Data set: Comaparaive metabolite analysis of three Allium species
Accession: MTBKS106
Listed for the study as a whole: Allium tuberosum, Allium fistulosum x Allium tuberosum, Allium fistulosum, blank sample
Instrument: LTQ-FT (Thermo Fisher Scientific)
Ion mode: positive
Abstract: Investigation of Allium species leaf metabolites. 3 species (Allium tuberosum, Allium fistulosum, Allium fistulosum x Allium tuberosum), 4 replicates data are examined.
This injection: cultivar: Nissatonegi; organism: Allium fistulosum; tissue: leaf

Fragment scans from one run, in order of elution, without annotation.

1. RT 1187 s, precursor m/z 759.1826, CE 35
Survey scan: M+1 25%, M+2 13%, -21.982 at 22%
{"peakList": [[248.9577,2],[251.0800,7],[280.9844,6],[281.7878,4],[299.2826,3],[305.0804,8],[380.1632,100],[429.9225,3],[503.9761,4],[588.1805,3],[596.7312,3],[635.1636,3],[679.7569,3],[736.9677,3]]}

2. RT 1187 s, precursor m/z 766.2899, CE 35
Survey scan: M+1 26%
{"peakList": [[392.4281,18],[434.0009,100],[441.4478,30],[460.6572,39],[503.0089,18],[530.9105,18],[545.0607,31],[555.3112,24],[558.7270,33],[594.7600,18],[604.2778,31],[685.6166,24],[748.1743,66],[749.2073,21]]}

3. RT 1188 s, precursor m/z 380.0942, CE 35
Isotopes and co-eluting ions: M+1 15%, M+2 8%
{"peakList": [[177.0430,2],[188.0188,5],[234.1493,2],[251.0369,100],[305.1091,10],[312.0576,3]]}

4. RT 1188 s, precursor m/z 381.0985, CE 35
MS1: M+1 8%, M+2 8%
{"peakList": [[177.0245,2],[187.9854,4],[189.0627,4],[233.8809,3],[234.9869,2],[251.0609,70],[252.0410,100],[305.1240,4],[306.1027,10],[313.0555,3],[363.0641,3]]}

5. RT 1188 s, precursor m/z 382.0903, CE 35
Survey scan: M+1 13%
{"peakList": [[190.1293,5],[236.0184,3],[251.0761,11],[252.2163,19],[253.0182,100],[307.1003,9],[314.0029,3],[364.1691,2]]}

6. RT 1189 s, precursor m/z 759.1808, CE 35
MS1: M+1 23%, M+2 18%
{"peakList": [[251.1020,4],[281.1027,8],[282.1119,3],[298.8818,2],[305.1010,3],[355.9711,3],[380.1090,100],[414.9656,2],[415.8499,2],[425.4159,3],[598.4731,2],[662.0928,4],[671.7416,6]]}

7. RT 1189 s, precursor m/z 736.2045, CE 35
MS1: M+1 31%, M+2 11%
{"peakList": [[572.3903,19],[573.9165,30],[607.1795,25],[655.2392,29],[674.9743,20],[680.2027,100],[687.6573,38],[691.9901,21],[700.2590,20],[705.9059,57],[718.0056,72],[718.9716,29],[719.6240,22],[722.5286,59]]}

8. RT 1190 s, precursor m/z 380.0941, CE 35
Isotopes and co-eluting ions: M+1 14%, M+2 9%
{"peakList": [[177.1144,2],[188.1322,5],[234.0003,3],[251.1443,100],[304.9831,10],[312.0776,4],[362.1395,2]]}

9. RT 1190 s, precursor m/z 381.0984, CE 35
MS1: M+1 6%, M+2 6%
{"peakList": [[130.1463,2],[177.0671,2],[188.0211,3],[189.0779,4],[233.9659,2],[234.9505,3],[251.0899,60],[252.0364,100],[306.0325,13],[313.0730,4],[363.0238,3]]}

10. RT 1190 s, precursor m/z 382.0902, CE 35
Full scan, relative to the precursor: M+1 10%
{"peakList": [[190.1465,5],[236.0316,3],[251.0786,16],[252.0945,21],[253.0608,100],[306.2195,3],[307.0929,9],[314.1678,3]]}

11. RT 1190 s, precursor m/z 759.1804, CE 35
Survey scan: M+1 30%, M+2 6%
{"peakList": [[251.0851,14],[281.1610,18],[282.1321,6],[380.1116,100],[428.9672,8],[430.0768,6],[503.8448,5],[564.8334,7],[613.5191,7],[660.1075,5],[673.5694,5],[732.1976,5],[741.1544,6],[748.0117,6]]}

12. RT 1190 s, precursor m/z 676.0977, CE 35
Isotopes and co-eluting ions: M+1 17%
{"peakList": [[202.0635,4],[219.1102,9],[273.1475,3],[307.0263,3],[330.0319,3],[348.0404,100],[396.9769,10]]}

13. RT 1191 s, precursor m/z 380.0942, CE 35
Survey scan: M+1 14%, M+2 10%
{"peakList": [[130.1685,2],[177.0269,3],[188.1316,6],[234.0869,2],[251.0537,100],[305.0770,8],[312.0473,5]]}

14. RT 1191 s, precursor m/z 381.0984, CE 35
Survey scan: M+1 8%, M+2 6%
{"peakList": [[177.0601,3],[188.0389,3],[189.1424,4],[233.7711,3],[234.9672,3],[251.0978,65],[252.0989,100],[305.0055,3],[305.9774,11],[312.0047,2],[312.9843,7],[363.1824,2]]}

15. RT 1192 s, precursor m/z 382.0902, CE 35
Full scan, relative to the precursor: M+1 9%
{"peakList": [[177.1816,2],[190.0738,5],[235.9452,3],[251.0565,19],[252.1692,34],[253.0237,100],[306.2350,4],[307.0176,8],[313.9351,7]]}

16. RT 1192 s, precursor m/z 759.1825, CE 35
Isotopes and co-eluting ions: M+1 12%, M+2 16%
{"peakList": [[251.1306,8],[281.1138,31],[282.2018,17],[324.8557,9],[380.1404,100],[429.8527,13],[465.2701,8],[502.9171,15],[504.0388,18],[637.3618,10],[653.2081,12],[689.1146,9],[703.2222,8],[742.0566,9]]}

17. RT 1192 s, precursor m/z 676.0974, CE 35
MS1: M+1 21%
{"peakList": [[202.0435,3],[219.0782,10],[273.0183,3],[307.1529,2],[348.1001,100],[397.0615,8]]}

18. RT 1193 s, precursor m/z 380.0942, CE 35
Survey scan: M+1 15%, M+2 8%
{"peakList": [[177.0435,2],[188.0462,6],[234.0931,3],[251.0521,100],[305.1093,10],[312.0041,8],[362.0470,2]]}

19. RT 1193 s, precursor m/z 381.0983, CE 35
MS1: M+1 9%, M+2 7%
{"peakList": [[130.1198,2],[177.0984,3],[188.0089,5],[189.1661,5],[234.1299,4],[251.0856,76],[252.0723,100],[305.0128,5],[306.0656,12],[312.0461,4],[313.0665,11],[363.0857,3]]}

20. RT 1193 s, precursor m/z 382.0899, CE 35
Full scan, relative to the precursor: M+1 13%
{"peakList": [[190.1073,5],[235.9133,3],[251.0897,12],[252.1910,20],[253.0229,100],[306.9847,8],[313.9442,12],[364.1066,3]]}

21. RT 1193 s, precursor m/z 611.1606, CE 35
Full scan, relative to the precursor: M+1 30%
{"peakList": [[195.0150,11],[287.0587,24],[366.3125,8],[369.1154,6],[397.2285,34],[398.2394,67],[399.2521,12],[436.2851,5],[437.1964,8],[448.3775,41],[449.1703,100],[450.2294,10],[578.2773,22],[579.3784,6]]}

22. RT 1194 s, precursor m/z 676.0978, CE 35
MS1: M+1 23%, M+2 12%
{"peakList": [[202.1325,2],[219.1613,8],[307.1169,4],[348.1138,100],[396.9144,11]]}

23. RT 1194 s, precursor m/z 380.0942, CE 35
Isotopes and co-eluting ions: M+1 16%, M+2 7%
{"peakList": [[177.1373,2],[188.1504,5],[234.0930,2],[251.0611,100],[305.0706,8],[312.0129,13]]}

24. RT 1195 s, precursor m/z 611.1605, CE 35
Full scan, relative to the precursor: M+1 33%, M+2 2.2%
{"peakList": [[195.0960,10],[287.1482,24],[366.2637,9],[369.3341,6],[397.2358,29],[398.2681,63],[399.2151,7],[436.2072,5],[437.1964,7],[448.3324,31],[449.1704,100],[450.2474,12],[578.2977,23],[579.3940,5]]}

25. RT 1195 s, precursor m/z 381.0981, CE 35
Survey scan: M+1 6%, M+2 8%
{"peakList": [[176.9534,3],[188.0558,4],[189.0120,4],[233.9002,3],[234.9889,2],[251.0002,63],[252.0165,100],[304.9904,3],[306.0910,12],[311.9448,5],[312.9406,17],[362.9986,2]]}

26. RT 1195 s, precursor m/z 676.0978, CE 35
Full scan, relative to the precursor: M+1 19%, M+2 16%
{"peakList": [[202.0901,3],[219.1182,7],[273.0648,2],[307.1401,5],[348.1867,100],[397.0338,8]]}

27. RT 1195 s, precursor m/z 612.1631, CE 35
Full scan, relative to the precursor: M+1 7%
{"peakList": [[195.1640,12],[287.0875,35],[288.2224,9],[370.2309,8],[397.2607,23],[398.3611,56],[399.2411,61],[437.3052,10],[438.2364,11],[448.4073,23],[449.1981,89],[450.2982,100],[451.3350,9],[579.3019,26]]}

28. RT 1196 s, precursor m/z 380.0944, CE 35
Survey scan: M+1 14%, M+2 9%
{"peakList": [[130.0938,2],[177.1268,2],[188.0904,5],[233.9473,3],[251.0861,100],[305.0170,9],[312.0238,19]]}

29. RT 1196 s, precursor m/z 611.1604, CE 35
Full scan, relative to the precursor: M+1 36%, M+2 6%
{"peakList": [[195.0897,9],[287.1750,21],[365.2123,5],[366.2119,8],[369.2312,9],[397.2338,32],[398.2368,72],[399.3004,11],[437.0883,11],[448.3201,37],[449.2239,100],[450.2850,9],[578.2082,26],[579.3166,6]]}

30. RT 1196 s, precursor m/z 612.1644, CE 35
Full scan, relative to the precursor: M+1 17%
{"peakList": [[195.0386,7],[287.0757,36],[288.1941,10],[397.2039,21],[398.2255,40],[399.2460,46],[437.2403,6],[438.2343,7],[448.2880,15],[449.1420,100],[450.1438,81],[451.3460,7],[579.2851,22],[594.0818,6]]}
